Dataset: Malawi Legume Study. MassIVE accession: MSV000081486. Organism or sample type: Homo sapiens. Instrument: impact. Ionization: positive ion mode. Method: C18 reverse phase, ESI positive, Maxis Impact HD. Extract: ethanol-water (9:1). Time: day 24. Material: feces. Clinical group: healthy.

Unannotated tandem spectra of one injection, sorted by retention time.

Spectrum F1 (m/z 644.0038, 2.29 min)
| m/z | rel. int. |
|---|---|
| 644.007 | 100 |
| 243.086 | 12 |
| 602.024 | 10 |
| 420.419 | 10 |
| 424.036 | 10 |
| 493.656 | 10 |
| 473.015 | 9 |
| 436.095 | 9 |
| 528.942 | 9 |
| 219.990 | 9 |
| 466.826 | 9 |
| 485.391 | 9 |
| 617.067 | 9 |
| 242.944 | 8 |
| 623.022 | 8 |
| 169.012 | 8 |
| 308.966 | 8 |
| 448.973 | 8 |

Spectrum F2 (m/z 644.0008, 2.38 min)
| m/z | rel. int. |
|---|---|
| 271.036 | 100 |
| 441.972 | 95 |
| 340.908 | 84 |
| 622.028 | 84 |
| 214.939 | 79 |
| 289.007 | 74 |
| 412.693 | 71 |
| 501.503 | 71 |
| 579.928 | 71 |
| 167.025 | 68 |
| 363.335 | 66 |
| 447.757 | 66 |
| 509.121 | 66 |
| 332.127 | 63 |
| 460.103 | 63 |
| 501.843 | 63 |
| 571.218 | 63 |
| 267.058 | 61 |

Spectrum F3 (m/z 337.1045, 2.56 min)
| m/z | rel. int. |
|---|---|
| 337.101 | 100 |
| 256.982 | 10 |
| 131.003 | 7 |
| 243.039 | 7 |
| 286.113 | 7 |
| 331.209 | 7 |
| 250.936 | 7 |
| 331.907 | 7 |
| 335.131 | 7 |
| 151.010 | 7 |
| 249.060 | 7 |
| 211.107 | 6 |
| 296.960 | 6 |
| 270.974 | 6 |
| 161.023 | 5 |
| 314.189 | 5 |
| 238.871 | 5 |
| 317.203 | 5 |

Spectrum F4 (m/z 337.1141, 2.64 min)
| m/z | rel. int. |
|---|---|
| 311.075 | 100 |
| 331.211 | 81 |
| 256.996 | 72 |
| 263.001 | 71 |
| 262.921 | 65 |
| 286.012 | 65 |
| 314.933 | 59 |
| 177.009 | 55 |
| 195.095 | 50 |
| 280.946 | 48 |
| 126.966 | 47 |
| 142.086 | 45 |
| 151.008 | 45 |
| 263.039 | 45 |
| 297.177 | 45 |
| 164.987 | 41 |
| 276.129 | 41 |
| 232.939 | 40 |

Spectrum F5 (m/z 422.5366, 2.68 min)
| m/z | rel. int. |
|---|---|
| 167.022 | 100 |
| 149.011 | 55 |
| 403.015 | 55 |
| 131.005 | 51 |
| 406.099 | 51 |
| 246.926 | 45 |
| 357.169 | 43 |
| 105.114 | 42 |
| 164.935 | 42 |
| 162.057 | 41 |
| 308.990 | 41 |
| 327.053 | 41 |
| 371.051 | 39 |
| 237.044 | 38 |
| 331.211 | 38 |
| 188.953 | 36 |
| 331.949 | 36 |
| 388.088 | 36 |

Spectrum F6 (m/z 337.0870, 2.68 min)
| m/z | rel. int. |
|---|---|
| 131.002 | 100 |
| 263.004 | 79 |
| 182.096 | 76 |
| 191.025 | 55 |
| 333.145 | 52 |
| 319.181 | 45 |
| 313.062 | 44 |
| 259.043 | 42 |
| 242.028 | 40 |
| 249.937 | 39 |
| 195.087 | 37 |
| 258.983 | 37 |
| 99.979 | 35 |
| 243.018 | 35 |
| 246.977 | 35 |
| 335.225 | 35 |
| 136.096 | 32 |
| 195.180 | 32 |

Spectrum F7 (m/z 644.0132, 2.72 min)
| m/z | rel. int. |
|---|---|
| 644.016 | 100 |
| 496.603 | 13 |
| 547.073 | 12 |
| 447.922 | 12 |
| 493.889 | 12 |
| 355.816 | 11 |
| 554.840 | 11 |
| 471.338 | 11 |
| 357.126 | 11 |
| 147.101 | 10 |
| 385.046 | 10 |
| 186.072 | 10 |
| 392.361 | 10 |
| 418.467 | 10 |
| 334.996 | 9 |
| 432.921 | 9 |
| 507.422 | 9 |
| 368.817 | 9 |

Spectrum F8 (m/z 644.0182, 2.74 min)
| m/z | rel. int. |
|---|---|
| 644.012 | 100 |
| 580.864 | 12 |
| 534.503 | 11 |
| 280.954 | 11 |
| 337.994 | 10 |
| 540.764 | 10 |
| 540.459 | 10 |
| 185.105 | 9 |
| 338.932 | 9 |
| 443.193 | 9 |
| 614.900 | 9 |
| 400.959 | 9 |
| 248.988 | 8 |
| 359.247 | 8 |
| 427.442 | 8 |
| 487.465 | 8 |
| 531.284 | 8 |
| 375.412 | 7 |

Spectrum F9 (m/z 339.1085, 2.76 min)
| m/z | rel. int. |
|---|---|
| 337.104 | 100 |
| 285.035 | 10 |
| 263.005 | 10 |
| 155.890 | 9 |
| 95.087 | 9 |
| 278.059 | 9 |
| 84.081 | 8 |
| 118.973 | 8 |
| 200.994 | 8 |
| 97.031 | 8 |
| 195.017 | 8 |
| 339.107 | 8 |
| 187.023 | 8 |
| 226.056 | 8 |
| 288.953 | 8 |
| 134.995 | 7 |
| 151.005 | 7 |
| 167.017 | 7 |

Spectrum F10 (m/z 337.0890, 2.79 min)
| m/z | rel. int. |
|---|---|
| 286.957 | 100 |
| 324.986 | 66 |
| 251.099 | 64 |
| 166.087 | 62 |
| 169.014 | 58 |
| 300.992 | 58 |
| 86.097 | 53 |
| 269.936 | 53 |
| 326.942 | 51 |
| 193.971 | 49 |
| 160.990 | 47 |
| 268.998 | 47 |
| 234.904 | 45 |
| 215.019 | 43 |
| 292.901 | 43 |
| 205.022 | 41 |
| 258.935 | 41 |
| 263.009 | 41 |

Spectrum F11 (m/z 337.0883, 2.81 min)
| m/z | rel. int. |
|---|---|
| 331.052 | 100 |
| 189.105 | 79 |
| 178.938 | 74 |
| 331.213 | 74 |
| 169.012 | 71 |
| 263.012 | 69 |
| 179.024 | 62 |
| 302.971 | 62 |
| 149.009 | 60 |
| 205.051 | 57 |
| 197.888 | 55 |
| 245.149 | 55 |
| 297.065 | 52 |
| 187.031 | 50 |
| 236.109 | 50 |
| 120.082 | 48 |
| 205.100 | 48 |
| 294.917 | 48 |

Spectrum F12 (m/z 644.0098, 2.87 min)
| m/z | rel. int. |
|---|---|
| 644.011 | 100 |
| 574.811 | 10 |
| 641.202 | 10 |
| 456.141 | 9 |
| 211.052 | 9 |
| 382.967 | 8 |
| 381.074 | 8 |
| 641.009 | 8 |
| 500.177 | 7 |
| 570.180 | 7 |
| 426.757 | 7 |
| 584.131 | 7 |
| 586.932 | 7 |
| 179.981 | 7 |
| 316.804 | 7 |
| 436.763 | 7 |
| 574.693 | 7 |
| 613.748 | 7 |

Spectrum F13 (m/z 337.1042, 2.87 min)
| m/z | rel. int. |
|---|---|
| 337.108 | 100 |
| 263.007 | 27 |
| 240.054 | 11 |
| 313.201 | 11 |
| 213.953 | 10 |
| 319.659 | 10 |
| 167.074 | 10 |
| 133.010 | 10 |
| 132.981 | 9 |
| 233.168 | 9 |
| 245.976 | 9 |
| 96.093 | 8 |
| 261.164 | 8 |
| 131.076 | 8 |
| 265.039 | 8 |
| 331.215 | 7 |
| 221.035 | 7 |
| 332.222 | 7 |

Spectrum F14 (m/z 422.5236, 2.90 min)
| m/z | rel. int. |
|---|---|
| 377.018 | 100 |
| 131.002 | 97 |
| 149.014 | 75 |
| 179.070 | 75 |
| 397.019 | 73 |
| 248.920 | 71 |
| 287.948 | 69 |
| 258.058 | 66 |
| 131.120 | 64 |
| 362.066 | 59 |
| 299.141 | 58 |
| 373.975 | 58 |
| 285.979 | 56 |
| 339.891 | 54 |
| 379.399 | 54 |
| 394.935 | 54 |
| 79.022 | 53 |
| 394.209 | 53 |

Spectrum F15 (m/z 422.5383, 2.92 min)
| m/z | rel. int. |
|---|---|
| 377.020 | 100 |
| 149.012 | 58 |
| 167.022 | 53 |
| 379.015 | 44 |
| 376.466 | 40 |
| 404.944 | 33 |
| 388.468 | 31 |
| 123.122 | 29 |
| 247.988 | 29 |
| 393.974 | 29 |
| 377.453 | 28 |
| 357.233 | 27 |
| 365.042 | 27 |
| 230.927 | 27 |
| 296.943 | 27 |
| 323.999 | 27 |
| 412.780 | 27 |
| 376.390 | 26 |

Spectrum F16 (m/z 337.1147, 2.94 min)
| m/z | rel. int. |
|---|---|
| 182.082 | 100 |
| 149.013 | 61 |
| 151.009 | 43 |
| 235.995 | 42 |
| 303.237 | 41 |
| 128.913 | 37 |
| 133.002 | 33 |
| 140.106 | 32 |
| 232.957 | 30 |
| 200.872 | 28 |
| 296.956 | 28 |
| 298.267 | 28 |
| 231.851 | 27 |
| 235.086 | 27 |
| 314.151 | 27 |
| 263.020 | 26 |
| 293.019 | 26 |
| 335.220 | 26 |

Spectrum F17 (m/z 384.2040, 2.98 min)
| m/z | rel. int. |
|---|---|
| 260.126 | 100 |
| 261.130 | 17 |
| 201.122 | 13 |
| 215.132 | 12 |
| 221.085 | 11 |
| 316.051 | 11 |
| 326.098 | 10 |
| 226.983 | 9 |
| 260.087 | 9 |
| 361.210 | 9 |
| 321.960 | 9 |
| 96.056 | 9 |
| 159.006 | 9 |
| 192.875 | 9 |
| 319.106 | 9 |
| 132.076 | 8 |
| 275.854 | 8 |
| 285.053 | 8 |

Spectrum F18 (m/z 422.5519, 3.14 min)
| m/z | rel. int. |
|---|---|
| 98.980 | 100 |
| 331.225 | 100 |
| 303.175 | 88 |
| 237.987 | 85 |
| 378.026 | 83 |
| 165.097 | 79 |
| 367.999 | 77 |
| 206.948 | 75 |
| 180.098 | 71 |
| 176.065 | 62 |
| 289.943 | 62 |
| 138.086 | 58 |
| 330.109 | 58 |
| 376.716 | 58 |
| 83.053 | 56 |
| 345.943 | 56 |
| 359.355 | 54 |
| 353.940 | 52 |

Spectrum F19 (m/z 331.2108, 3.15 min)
| m/z | rel. int. |
|---|---|
| 331.207 | 100 |
| 329.192 | 32 |
| 149.059 | 10 |
| 270.087 | 9 |
| 136.072 | 9 |
| 229.949 | 9 |
| 273.996 | 9 |
| 158.902 | 8 |
| 229.076 | 8 |
| 289.116 | 8 |
| 260.955 | 7 |
| 263.072 | 7 |
| 275.989 | 7 |
| 134.886 | 7 |
| 303.028 | 7 |
| 105.050 | 6 |
| 231.053 | 6 |
| 200.018 | 6 |

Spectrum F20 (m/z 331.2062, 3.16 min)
| m/z | rel. int. |
|---|---|
| 209.103 | 100 |
| 305.280 | 82 |
| 329.198 | 65 |
| 292.144 | 63 |
| 119.956 | 54 |
| 286.120 | 52 |
| 322.877 | 52 |
| 99.054 | 50 |
| 120.018 | 48 |
| 143.119 | 48 |
| 301.924 | 48 |
| 189.110 | 41 |
| 233.043 | 41 |
| 105.035 | 37 |
| 194.996 | 37 |
| 255.014 | 37 |
| 287.990 | 37 |
| 311.089 | 37 |

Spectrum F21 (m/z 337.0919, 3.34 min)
| m/z | rel. int. |
|---|---|
| 263.004 | 100 |
| 200.001 | 30 |
| 286.016 | 28 |
| 301.377 | 28 |
| 84.957 | 27 |
| 197.022 | 26 |
| 237.099 | 25 |
| 332.213 | 24 |
| 258.876 | 23 |
| 195.889 | 22 |
| 205.042 | 22 |
| 181.037 | 20 |
| 311.191 | 20 |
| 131.000 | 19 |
| 130.931 | 18 |
| 237.031 | 18 |
| 257.148 | 18 |
| 307.147 | 17 |

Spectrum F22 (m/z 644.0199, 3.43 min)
| m/z | rel. int. |
|---|---|
| 468.146 | 100 |
| 455.958 | 95 |
| 414.232 | 91 |
| 641.289 | 86 |
| 554.991 | 84 |
| 326.935 | 79 |
| 589.400 | 77 |
| 297.372 | 74 |
| 576.864 | 74 |
| 417.036 | 70 |
| 585.027 | 67 |
| 602.117 | 67 |
| 640.217 | 67 |
| 278.821 | 65 |
| 596.998 | 65 |
| 321.044 | 63 |
| 358.887 | 60 |
| 641.346 | 60 |

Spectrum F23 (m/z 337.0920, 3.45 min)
| m/z | rel. int. |
|---|---|
| 131.003 | 100 |
| 195.013 | 72 |
| 250.947 | 69 |
| 311.918 | 66 |
| 279.086 | 60 |
| 149.015 | 50 |
| 292.166 | 50 |
| 223.993 | 48 |
| 170.040 | 47 |
| 302.156 | 45 |
| 278.170 | 41 |
| 333.964 | 40 |
| 139.007 | 38 |
| 226.005 | 38 |
| 313.153 | 38 |
| 165.122 | 36 |
| 335.059 | 36 |
| 254.868 | 34 |

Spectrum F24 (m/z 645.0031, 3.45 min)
| m/z | rel. int. |
|---|---|
| 644.997 | 100 |
| 331.177 | 53 |
| 420.979 | 52 |
| 360.161 | 46 |
| 599.104 | 46 |
| 187.030 | 43 |
| 562.456 | 41 |
| 332.940 | 39 |
| 418.085 | 39 |
| 555.346 | 39 |
| 394.906 | 37 |
| 313.910 | 36 |
| 432.991 | 36 |
| 594.510 | 36 |
| 98.004 | 35 |
| 579.005 | 35 |
| 126.028 | 34 |
| 508.259 | 34 |

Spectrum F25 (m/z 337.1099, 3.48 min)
| m/z | rel. int. |
|---|---|
| 149.015 | 100 |
| 293.017 | 94 |
| 174.993 | 86 |
| 273.118 | 74 |
| 320.197 | 64 |
| 124.074 | 54 |
| 203.107 | 54 |
| 276.958 | 52 |
| 302.968 | 48 |
| 313.915 | 48 |
| 277.175 | 44 |
| 248.931 | 42 |
| 253.194 | 42 |
| 263.001 | 42 |
| 266.095 | 42 |
| 318.138 | 40 |
| 203.058 | 36 |
| 250.961 | 36 |

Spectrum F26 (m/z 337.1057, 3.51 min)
| m/z | rel. int. |
|---|---|
| 337.106 | 100 |
| 149.013 | 13 |
| 331.211 | 13 |
| 250.088 | 12 |
| 281.017 | 12 |
| 192.906 | 10 |
| 269.174 | 9 |
| 209.949 | 8 |
| 312.946 | 8 |
| 332.232 | 8 |
| 130.997 | 8 |
| 296.005 | 8 |
| 171.974 | 7 |
| 186.006 | 7 |
| 247.054 | 7 |
| 218.048 | 6 |
| 229.082 | 6 |
| 95.050 | 6 |

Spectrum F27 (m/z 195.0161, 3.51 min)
| m/z | rel. int. |
|---|---|
| 135.046 | 100 |
| 162.988 | 21 |
| 137.063 | 14 |
| 195.016 | 14 |
| 136.047 | 12 |
| 187.020 | 12 |

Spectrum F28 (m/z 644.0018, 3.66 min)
| m/z | rel. int. |
|---|---|
| 223.067 | 100 |
| 495.924 | 89 |
| 293.991 | 78 |
| 82.051 | 72 |
| 626.011 | 72 |
| 295.086 | 67 |
| 415.468 | 65 |
| 296.196 | 63 |
| 345.838 | 63 |
| 464.311 | 63 |
| 559.981 | 63 |
| 605.628 | 63 |
| 232.939 | 61 |
| 283.010 | 59 |
| 104.112 | 57 |
| 269.934 | 57 |
| 230.971 | 54 |
| 346.931 | 54 |

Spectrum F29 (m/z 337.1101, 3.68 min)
| m/z | rel. int. |
|---|---|
| 213.054 | 100 |
| 305.687 | 96 |
| 288.102 | 80 |
| 128.982 | 78 |
| 236.071 | 78 |
| 130.990 | 69 |
| 276.225 | 63 |
| 176.934 | 61 |
| 195.014 | 61 |
| 332.206 | 61 |
| 121.100 | 57 |
| 319.050 | 55 |
| 263.030 | 53 |
| 131.004 | 51 |
| 151.004 | 51 |
| 315.026 | 47 |
| 291.141 | 45 |
| 310.126 | 45 |

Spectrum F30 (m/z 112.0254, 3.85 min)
| m/z | rel. int. |
|---|---|
| 112.028 | 100 |
| 93.020 | 50 |
| 99.021 | 19 |
| 103.027 | 10 |
| 102.028 | 8 |
| 88.959 | 7 |
| 90.015 | 7 |
| 84.014 | 7 |
| 84.108 | 6 |
| 83.950 | 6 |

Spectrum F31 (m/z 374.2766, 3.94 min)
| m/z | rel. int. |
|---|---|
| 355.264 | 100 |
| 356.267 | 17 |
| 213.163 | 10 |
| 374.276 | 9 |
| 337.252 | 7 |
| 259.170 | 6 |
| 245.150 | 5 |
| 159.116 | 5 |
| 119.089 | 5 |
| 207.139 | 4 |
| 199.148 | 4 |
| 357.270 | 4 |
| 95.085 | 4 |
| 145.102 | 3 |
| 143.084 | 3 |
| 221.153 | 3 |
| 135.118 | 3 |
| 247.170 | 3 |

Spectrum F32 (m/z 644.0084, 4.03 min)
| m/z | rel. int. |
|---|---|
| 644.007 | 100 |
| 457.533 | 12 |
| 203.097 | 10 |
| 410.897 | 10 |
| 331.092 | 9 |
| 177.113 | 9 |
| 282.969 | 8 |
| 544.323 | 8 |
| 564.538 | 8 |
| 567.742 | 8 |
| 589.091 | 8 |
| 506.189 | 8 |
| 436.998 | 8 |
| 145.047 | 7 |
| 325.123 | 7 |
| 451.109 | 7 |
| 505.196 | 7 |
| 86.098 | 6 |

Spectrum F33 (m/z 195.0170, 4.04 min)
| m/z | rel. int. |
|---|---|
| 135.043 | 100 |
| 149.135 | 71 |
| 164.993 | 69 |
| 170.948 | 52 |
| 147.071 | 50 |
| 174.032 | 50 |
| 123.113 | 48 |
| 93.072 | 43 |
| 188.972 | 43 |
| 177.004 | 38 |

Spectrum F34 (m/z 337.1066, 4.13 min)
| m/z | rel. int. |
|---|---|
| 337.104 | 100 |
| 268.117 | 17 |
| 149.013 | 13 |
| 203.022 | 12 |
| 263.001 | 11 |
| 296.999 | 11 |
| 250.943 | 10 |
| 317.007 | 10 |
| 221.934 | 9 |
| 278.942 | 9 |
| 235.994 | 9 |
| 246.936 | 9 |
| 151.014 | 8 |
| 174.989 | 8 |
| 287.008 | 8 |
| 136.009 | 8 |
| 217.019 | 8 |
| 303.173 | 7 |

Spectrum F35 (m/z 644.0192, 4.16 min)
| m/z | rel. int. |
|---|---|
| 644.014 | 100 |
| 264.159 | 18 |
| 230.944 | 13 |
| 623.830 | 11 |
| 527.974 | 11 |
| 481.989 | 11 |
| 489.111 | 10 |
| 323.977 | 10 |
| 338.661 | 10 |
| 511.596 | 9 |
| 532.815 | 9 |
| 533.940 | 9 |
| 520.475 | 9 |
| 560.228 | 9 |
| 528.687 | 9 |
| 425.029 | 8 |
| 248.965 | 8 |
| 293.953 | 8 |

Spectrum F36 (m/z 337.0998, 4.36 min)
| m/z | rel. int. |
|---|---|
| 337.104 | 100 |
| 263.004 | 17 |
| 250.986 | 8 |
| 332.224 | 7 |
| 99.985 | 7 |
| 256.100 | 6 |
| 296.973 | 6 |
| 167.027 | 6 |
| 281.082 | 6 |
| 289.973 | 6 |
| 302.002 | 6 |
| 132.931 | 5 |
| 207.054 | 5 |
| 270.887 | 5 |
| 232.931 | 5 |
| 252.907 | 5 |
| 313.204 | 5 |
| 260.945 | 5 |

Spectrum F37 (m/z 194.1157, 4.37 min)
| m/z | rel. int. |
|---|---|
| 194.117 | 100 |
| 135.042 | 21 |
| 132.084 | 9 |
| 164.969 | 9 |
| 153.137 | 8 |
| 156.037 | 8 |
| 173.115 | 7 |
| 183.030 | 6 |
| 167.022 | 5 |
| 189.080 | 4 |

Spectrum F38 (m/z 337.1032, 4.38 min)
| m/z | rel. int. |
|---|---|
| 337.103 | 100 |
| 331.225 | 12 |
| 205.101 | 9 |
| 229.969 | 7 |
| 239.127 | 6 |
| 288.023 | 6 |
| 181.015 | 6 |
| 107.077 | 6 |
| 331.009 | 5 |
| 315.129 | 5 |
| 313.202 | 5 |
| 256.050 | 5 |
| 144.992 | 4 |
| 209.908 | 4 |
| 276.954 | 4 |
| 256.885 | 4 |
| 287.045 | 4 |

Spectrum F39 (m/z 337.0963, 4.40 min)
| m/z | rel. int. |
|---|---|
| 262.995 | 100 |
| 226.044 | 82 |
| 149.010 | 66 |
| 236.140 | 63 |
| 262.942 | 56 |
| 140.069 | 52 |
| 125.080 | 48 |
| 267.058 | 48 |
| 157.985 | 45 |
| 163.059 | 44 |
| 289.873 | 44 |
| 199.978 | 42 |
| 221.029 | 42 |
| 268.905 | 42 |
| 188.038 | 39 |
| 225.002 | 37 |
| 272.004 | 37 |
| 310.125 | 35 |

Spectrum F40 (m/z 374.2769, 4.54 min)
| m/z | rel. int. |
|---|---|
| 355.263 | 100 |
| 356.266 | 29 |
| 374.278 | 11 |
| 239.179 | 10 |
| 245.153 | 8 |
| 254.203 | 7 |
| 213.163 | 7 |
| 159.116 | 6 |
| 145.102 | 5 |
| 337.253 | 5 |
| 199.149 | 5 |
| 185.133 | 4 |
| 319.242 | 4 |
| 227.179 | 4 |
| 273.185 | 3 |
| 227.144 | 3 |
| 357.269 | 3 |
| 255.208 | 3 |

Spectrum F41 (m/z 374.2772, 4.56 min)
| m/z | rel. int. |
|---|---|
| 355.263 | 100 |
| 356.266 | 26 |
| 245.155 | 9 |
| 374.278 | 9 |
| 239.179 | 8 |
| 337.250 | 6 |
| 254.202 | 5 |
| 213.164 | 5 |
| 159.116 | 5 |
| 199.150 | 5 |
| 227.179 | 4 |
| 145.101 | 4 |
| 173.135 | 3 |
| 273.184 | 3 |
| 131.086 | 3 |
| 185.132 | 3 |
| 133.101 | 2 |
| 247.171 | 2 |

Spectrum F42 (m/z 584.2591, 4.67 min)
| m/z | rel. int. |
|---|---|
| 297.120 | 100 |
| 584.260 | 82 |
| 227.145 | 44 |
| 299.136 | 43 |
| 315.142 | 43 |
| 446.159 | 33 |
| 406.189 | 31 |
| 451.217 | 30 |
| 509.212 | 30 |
| 565.253 | 29 |
| 188.994 | 28 |
| 269.122 | 28 |
| 270.137 | 28 |
| 524.246 | 28 |
| 420.196 | 27 |
| 529.534 | 27 |
| 339.131 | 26 |
| 470.915 | 26 |

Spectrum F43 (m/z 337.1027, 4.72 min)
| m/z | rel. int. |
|---|---|
| 337.107 | 100 |
| 304.166 | 10 |
| 269.111 | 7 |
| 286.877 | 6 |
| 99.988 | 6 |
| 260.932 | 6 |
| 282.973 | 6 |
| 288.080 | 6 |
| 272.982 | 5 |
| 117.072 | 5 |
| 124.072 | 5 |
| 228.908 | 5 |
| 321.011 | 5 |
| 127.039 | 5 |
| 204.936 | 5 |
| 240.032 | 5 |
| 178.054 | 4 |
| 299.100 | 4 |

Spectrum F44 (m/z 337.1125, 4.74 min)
| m/z | rel. int. |
|---|---|
| 180.102 | 100 |
| 331.215 | 90 |
| 147.034 | 63 |
| 283.292 | 62 |
| 303.168 | 62 |
| 313.192 | 60 |
| 240.055 | 58 |
| 317.100 | 56 |
| 321.006 | 56 |
| 235.887 | 54 |
| 324.123 | 52 |
| 109.064 | 48 |
| 258.042 | 48 |
| 288.894 | 48 |
| 297.070 | 48 |
| 325.127 | 48 |
| 212.007 | 46 |
| 213.069 | 46 |

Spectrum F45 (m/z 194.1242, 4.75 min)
| m/z | rel. int. |
|---|---|
| 135.046 | 100 |
| 179.122 | 68 |
| 184.988 | 68 |
| 156.009 | 66 |
| 151.085 | 61 |
| 177.021 | 59 |
| 116.998 | 57 |
| 136.046 | 48 |
| 134.959 | 45 |
| 185.022 | 45 |
| 190.955 | 43 |
| 169.010 | 41 |
| 175.146 | 41 |
| 170.973 | 36 |

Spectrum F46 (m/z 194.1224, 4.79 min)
| m/z | rel. int. |
|---|---|
| 135.042 | 100 |
| 163.793 | 86 |
| 147.033 | 84 |
| 182.108 | 79 |
| 191.027 | 67 |
| 148.989 | 65 |
| 76.925 | 58 |
| 138.056 | 56 |
| 167.020 | 56 |
| 190.034 | 56 |
| 191.943 | 53 |
| 121.000 | 51 |
| 149.013 | 51 |
| 177.095 | 49 |
| 168.019 | 47 |
| 78.924 | 42 |

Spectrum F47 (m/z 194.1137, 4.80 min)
| m/z | rel. int. |
|---|---|
| 194.116 | 100 |
| 149.006 | 23 |
| 133.035 | 12 |
| 172.099 | 10 |
| 155.929 | 10 |
| 187.965 | 8 |
| 157.998 | 8 |
| 166.981 | 8 |
| 188.995 | 7 |
| 135.047 | 6 |
| 136.044 | 6 |

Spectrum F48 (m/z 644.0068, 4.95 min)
| m/z | rel. int. |
|---|---|
| 644.011 | 100 |
| 350.854 | 11 |
| 274.987 | 10 |
| 317.081 | 10 |
| 446.448 | 9 |
| 570.190 | 9 |
| 167.024 | 8 |
| 610.306 | 8 |
| 199.129 | 8 |
| 580.581 | 8 |
| 560.478 | 8 |
| 305.013 | 8 |
| 401.923 | 8 |
| 579.898 | 8 |
| 592.454 | 8 |
| 253.956 | 7 |
| 587.930 | 7 |
| 618.958 | 7 |

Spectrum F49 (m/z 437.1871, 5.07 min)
| m/z | rel. int. |
|---|---|
| 401.300 | 100 |
| 399.078 | 82 |
| 176.941 | 80 |
| 432.055 | 80 |
| 422.091 | 76 |
| 136.011 | 67 |
| 324.322 | 65 |
| 419.517 | 63 |
| 372.206 | 61 |
| 393.684 | 61 |
| 421.723 | 61 |
| 423.447 | 61 |
| 147.055 | 59 |
| 397.422 | 59 |
| 423.940 | 59 |
| 313.200 | 57 |
| 376.893 | 49 |
| 396.062 | 49 |

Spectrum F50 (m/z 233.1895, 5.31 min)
| m/z | rel. int. |
|---|---|
| 233.187 | 100 |
| 220.141 | 11 |
| 185.907 | 10 |
| 164.118 | 10 |
| 212.016 | 8 |
| 173.094 | 8 |
| 215.163 | 8 |
| 195.010 | 8 |
| 130.907 | 7 |
| 112.992 | 7 |
| 230.015 | 7 |
| 143.998 | 6 |
| 179.023 | 6 |
| 150.934 | 6 |
| 192.975 | 6 |
| 124.996 | 5 |

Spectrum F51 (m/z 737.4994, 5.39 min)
| m/z | rel. int. |
|---|---|
| 737.502 | 100 |
| 644.016 | 18 |
| 184.074 | 11 |
| 691.498 | 9 |
| 568.175 | 8 |
| 440.231 | 7 |
| 570.675 | 7 |
| 691.693 | 7 |
| 735.043 | 7 |
| 429.015 | 7 |
| 608.531 | 7 |
| 331.954 | 7 |
| 494.305 | 7 |
| 600.965 | 6 |
| 690.987 | 6 |
| 426.986 | 6 |
| 496.334 | 6 |
| 517.521 | 6 |

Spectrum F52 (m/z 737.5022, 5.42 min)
| m/z | rel. int. |
|---|---|
| 737.503 | 100 |
| 184.073 | 8 |
| 734.565 | 3 |
| 735.566 | 3 |
| 717.287 | 3 |
| 644.004 | 3 |
| 364.061 | 2 |
| 622.015 | 2 |
| 334.131 | 2 |
| 341.077 | 2 |
| 397.136 | 2 |
| 620.773 | 2 |
| 136.068 | 2 |
| 410.704 | 2 |
| 483.832 | 2 |
| 155.073 | 2 |
| 563.219 | 2 |
| 729.243 | 2 |

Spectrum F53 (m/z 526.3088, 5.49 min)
| m/z | rel. int. |
|---|---|
| 341.303 | 100 |
| 342.306 | 28 |
| 169.020 | 18 |
| 106.049 | 17 |
| 421.272 | 17 |
| 81.069 | 16 |
| 508.315 | 16 |
| 524.306 | 15 |
| 130.998 | 15 |
| 452.923 | 15 |
| 495.175 | 15 |
| 507.306 | 14 |
| 526.314 | 12 |
| 154.999 | 11 |
| 467.095 | 11 |
| 98.984 | 11 |
| 353.303 | 11 |
| 260.058 | 10 |

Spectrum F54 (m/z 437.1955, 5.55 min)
| m/z | rel. int. |
|---|---|
| 299.259 | 100 |
| 437.194 | 26 |
| 422.263 | 11 |
| 379.224 | 8 |
| 300.261 | 6 |
| 351.286 | 5 |
| 268.255 | 5 |
| 172.948 | 5 |
| 400.685 | 5 |
| 240.044 | 5 |
| 216.063 | 5 |
| 420.434 | 4 |
| 259.137 | 4 |
| 278.886 | 4 |
| 395.476 | 4 |
| 361.143 | 4 |
| 136.918 | 4 |
| 225.223 | 4 |

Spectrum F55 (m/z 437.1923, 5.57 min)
| m/z | rel. int. |
|---|---|
| 299.258 | 100 |
| 437.194 | 19 |
| 422.272 | 16 |
| 268.265 | 12 |
| 379.226 | 8 |
| 216.061 | 6 |
| 404.809 | 5 |
| 154.942 | 5 |
| 371.173 | 4 |
| 320.317 | 4 |
| 203.177 | 4 |
| 269.258 | 4 |
| 214.104 | 4 |
| 318.202 | 4 |
| 300.244 | 3 |
| 324.059 | 3 |
| 343.193 | 3 |
| 374.773 | 3 |

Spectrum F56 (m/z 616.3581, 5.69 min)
| m/z | rel. int. |
|---|---|
| 313.274 | 100 |
| 188.092 | 92 |
| 580.323 | 68 |
| 532.313 | 57 |
| 206.101 | 50 |
| 393.968 | 46 |
| 140.072 | 42 |
| 540.007 | 40 |
| 287.946 | 37 |
| 598.336 | 37 |
| 285.949 | 34 |
| 289.943 | 33 |
| 246.924 | 30 |
| 288.943 | 30 |
| 331.947 | 27 |
| 336.955 | 26 |
| 477.978 | 25 |
| 557.797 | 25 |

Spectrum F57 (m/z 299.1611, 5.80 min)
| m/z | rel. int. |
|---|---|
| 270.280 | 100 |
| 282.286 | 66 |
| 180.028 | 45 |
| 109.098 | 40 |
| 197.947 | 39 |
| 251.218 | 36 |
| 175.093 | 35 |
| 252.267 | 31 |
| 272.951 | 31 |
| 121.098 | 28 |
| 254.254 | 28 |
| 257.206 | 27 |
| 183.121 | 24 |
| 223.006 | 24 |
| 232.895 | 24 |
| 296.016 | 24 |
| 191.018 | 20 |
| 194.196 | 19 |

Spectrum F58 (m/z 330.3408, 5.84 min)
| m/z | rel. int. |
|---|---|
| 330.338 | 100 |
| 316.031 | 13 |
| 202.990 | 13 |
| 260.996 | 10 |
| 218.055 | 10 |
| 253.043 | 10 |
| 327.001 | 9 |
| 310.121 | 8 |
| 229.984 | 8 |
| 279.971 | 8 |
| 286.310 | 8 |
| 211.964 | 7 |
| 157.100 | 7 |
| 149.062 | 6 |
| 233.006 | 6 |
| 288.933 | 6 |
| 212.989 | 6 |
| 217.003 | 6 |

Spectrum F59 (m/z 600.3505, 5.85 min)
| m/z | rel. int. |
|---|---|
| 546.324 | 100 |
| 600.349 | 94 |
| 313.273 | 77 |
| 154.088 | 31 |
| 314.275 | 30 |
| 341.304 | 29 |
| 547.325 | 28 |
| 172.098 | 27 |
| 582.346 | 26 |
| 564.336 | 22 |
| 528.309 | 19 |
| 548.331 | 19 |
| 190.105 | 19 |
| 136.075 | 18 |
| 565.327 | 16 |
| 128.073 | 12 |
| 516.311 | 11 |
| 188.095 | 10 |

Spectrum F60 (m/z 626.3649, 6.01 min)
| m/z | rel. int. |
|---|---|
| 623.033 | 100 |
| 624.046 | 41 |
| 339.290 | 34 |
| 572.331 | 15 |
| 626.364 | 11 |
| 172.098 | 10 |
| 591.345 | 10 |
| 542.320 | 9 |
| 624.316 | 9 |
| 573.332 | 9 |
| 541.018 | 8 |
| 352.968 | 8 |
| 622.032 | 8 |
| 539.994 | 7 |
| 220.036 | 7 |
| 452.672 | 7 |
| 210.922 | 7 |
| 289.938 | 7 |

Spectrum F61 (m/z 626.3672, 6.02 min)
| m/z | rel. int. |
|---|---|
| 623.031 | 100 |
| 624.036 | 32 |
| 339.289 | 28 |
| 572.340 | 20 |
| 573.343 | 15 |
| 626.364 | 14 |
| 541.014 | 12 |
| 622.029 | 10 |
| 172.100 | 9 |
| 540.019 | 9 |
| 351.971 | 8 |
| 154.088 | 8 |
| 247.928 | 7 |
| 590.335 | 7 |
| 314.947 | 7 |
| 479.985 | 7 |
| 136.080 | 7 |
| 334.955 | 6 |

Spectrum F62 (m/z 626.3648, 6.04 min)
| m/z | rel. int. |
|---|---|
| 623.029 | 100 |
| 624.032 | 28 |
| 339.289 | 16 |
| 572.337 | 13 |
| 626.372 | 12 |
| 541.003 | 9 |
| 287.954 | 8 |
| 248.917 | 8 |
| 245.934 | 7 |
| 573.331 | 7 |
| 477.004 | 7 |
| 573.359 | 6 |
| 210.917 | 6 |
| 270.925 | 6 |
| 162.971 | 6 |
| 268.949 | 5 |
| 155.087 | 5 |
| 207.982 | 5 |

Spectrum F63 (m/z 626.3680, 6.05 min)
| m/z | rel. int. |
|---|---|
| 623.035 | 100 |
| 624.031 | 33 |
| 626.369 | 18 |
| 572.339 | 14 |
| 339.290 | 11 |
| 394.972 | 9 |
| 541.010 | 8 |
| 246.916 | 8 |
| 269.936 | 7 |
| 331.951 | 7 |
| 573.327 | 6 |
| 608.354 | 6 |
| 245.935 | 6 |
| 283.015 | 6 |
| 393.969 | 6 |
| 340.295 | 5 |
| 572.304 | 5 |
| 188.090 | 5 |

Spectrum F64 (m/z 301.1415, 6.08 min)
| m/z | rel. int. |
|---|---|
| 301.141 | 100 |
| 105.046 | 12 |
| 230.969 | 12 |
| 284.080 | 10 |
| 213.083 | 10 |
| 284.026 | 10 |
| 130.992 | 9 |
| 299.333 | 8 |
| 297.056 | 8 |
| 215.025 | 7 |
| 257.036 | 7 |
| 119.073 | 7 |
| 136.930 | 7 |
| 189.095 | 7 |
| 210.961 | 6 |
| 184.071 | 5 |

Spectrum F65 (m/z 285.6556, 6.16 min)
| m/z | rel. int. |
|---|---|
| 86.100 | 100 |
| 104.106 | 96 |
| 131.005 | 96 |
| 184.072 | 85 |
| 136.932 | 83 |
| 112.983 | 79 |
| 85.026 | 71 |
| 267.128 | 71 |
| 277.156 | 67 |
| 216.971 | 65 |
| 239.253 | 60 |
| 167.950 | 58 |
| 181.020 | 58 |
| 190.961 | 58 |
| 226.153 | 58 |
| 275.143 | 58 |
| 214.939 | 54 |
| 98.973 | 52 |

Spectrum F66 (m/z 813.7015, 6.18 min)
| m/z | rel. int. |
|---|---|
| 184.073 | 100 |
| 185.074 | 13 |
| 125.001 | 9 |
| 186.074 | 6 |
| 622.204 | 6 |
| 104.109 | 6 |
| 518.330 | 6 |
| 543.349 | 5 |
| 496.328 | 5 |
| 538.400 | 5 |
| 497.751 | 5 |
| 539.016 | 4 |
| 552.509 | 4 |
| 179.037 | 4 |
| 470.686 | 4 |
| 528.996 | 4 |
| 339.267 | 4 |
| 127.003 | 3 |

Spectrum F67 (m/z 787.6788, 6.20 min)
| m/z | rel. int. |
|---|---|
| 184.074 | 100 |
| 787.669 | 26 |
| 592.230 | 8 |
| 785.599 | 8 |
| 772.663 | 7 |
| 422.813 | 7 |
| 427.763 | 7 |
| 186.076 | 6 |
| 576.368 | 6 |
| 184.022 | 6 |
| 185.079 | 5 |
| 106.104 | 5 |
| 713.034 | 5 |
| 192.897 | 5 |
| 450.099 | 5 |
| 79.044 | 5 |
| 769.247 | 5 |
| 765.518 | 5 |

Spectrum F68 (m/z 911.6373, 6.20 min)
| m/z | rel. int. |
|---|---|
| 518.331 | 100 |
| 496.346 | 92 |
| 104.107 | 88 |
| 346.718 | 77 |
| 685.088 | 69 |
| 515.826 | 65 |
| 821.169 | 65 |
| 282.977 | 63 |
| 497.338 | 60 |
| 892.905 | 58 |
| 203.004 | 56 |
| 615.836 | 56 |
| 120.081 | 54 |
| 173.025 | 54 |
| 183.000 | 54 |
| 361.091 | 54 |
| 676.870 | 54 |
| 261.024 | 52 |

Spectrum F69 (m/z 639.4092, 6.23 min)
| m/z | rel. int. |
|---|---|
| 639.410 | 100 |
| 199.094 | 9 |
| 242.279 | 8 |
| 379.779 | 7 |
| 419.232 | 7 |
| 537.143 | 7 |
| 174.996 | 6 |
| 553.306 | 6 |
| 331.876 | 6 |
| 341.312 | 6 |
| 271.148 | 5 |
| 395.000 | 5 |
| 590.019 | 5 |
| 521.570 | 5 |
| 532.987 | 5 |
| 467.727 | 5 |
| 602.273 | 5 |
| 85.101 | 5 |

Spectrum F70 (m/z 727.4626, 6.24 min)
| m/z | rel. int. |
|---|---|
| 727.468 | 100 |
| 104.109 | 8 |
| 271.153 | 5 |
| 641.345 | 4 |
| 159.021 | 3 |
| 641.327 | 3 |
| 676.904 | 3 |
| 229.921 | 3 |
| 324.293 | 3 |
| 189.099 | 3 |
| 511.974 | 3 |
| 527.672 | 3 |
| 653.002 | 3 |
| 283.342 | 3 |
| 571.816 | 3 |
| 627.954 | 3 |
| 724.228 | 3 |
| 173.138 | 3 |

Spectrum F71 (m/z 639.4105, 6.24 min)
| m/z | rel. int. |
|---|---|
| 639.408 | 100 |
| 553.292 | 8 |
| 305.139 | 6 |
| 89.063 | 6 |
| 225.051 | 6 |
| 319.711 | 6 |
| 244.132 | 6 |
| 534.297 | 6 |
| 577.027 | 5 |
| 402.916 | 5 |
| 288.151 | 5 |
| 566.991 | 5 |
| 315.020 | 5 |
| 104.108 | 5 |
| 282.033 | 5 |
| 396.938 | 5 |
| 451.166 | 5 |
| 535.029 | 5 |

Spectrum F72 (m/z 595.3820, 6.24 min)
| m/z | rel. int. |
|---|---|
| 595.381 | 100 |
| 510.260 | 6 |
| 270.833 | 5 |
| 550.984 | 5 |
| 229.122 | 5 |
| 311.953 | 5 |
| 377.222 | 5 |
| 431.702 | 5 |
| 293.057 | 5 |
| 199.090 | 4 |
| 303.173 | 4 |
| 226.954 | 4 |
| 311.120 | 4 |
| 504.237 | 4 |
| 221.055 | 4 |
| 331.170 | 4 |
| 337.106 | 4 |
| 400.152 | 4 |

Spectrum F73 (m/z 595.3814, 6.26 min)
| m/z | rel. int. |
|---|---|
| 595.383 | 100 |
| 128.925 | 4 |
| 243.118 | 4 |
| 480.839 | 4 |
| 313.277 | 4 |
| 339.298 | 3 |
| 203.052 | 3 |
| 173.020 | 3 |
| 364.130 | 3 |
| 256.750 | 3 |
| 543.759 | 3 |
| 267.000 | 2 |
| 397.244 | 2 |
| 133.968 | 2 |
| 215.050 | 2 |
| 289.048 | 2 |
| 297.040 | 2 |
| 551.282 | 2 |

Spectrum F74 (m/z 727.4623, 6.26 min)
| m/z | rel. int. |
|---|---|
| 727.459 | 100 |
| 130.957 | 6 |
| 201.016 | 5 |
| 641.370 | 5 |
| 110.071 | 5 |
| 465.015 | 5 |
| 385.080 | 5 |
| 579.002 | 5 |
| 199.106 | 4 |
| 323.185 | 4 |
| 328.850 | 4 |
| 662.465 | 4 |
| 723.491 | 4 |
| 378.214 | 4 |
| 669.077 | 4 |
| 502.037 | 4 |
| 554.265 | 4 |
| 152.146 | 3 |
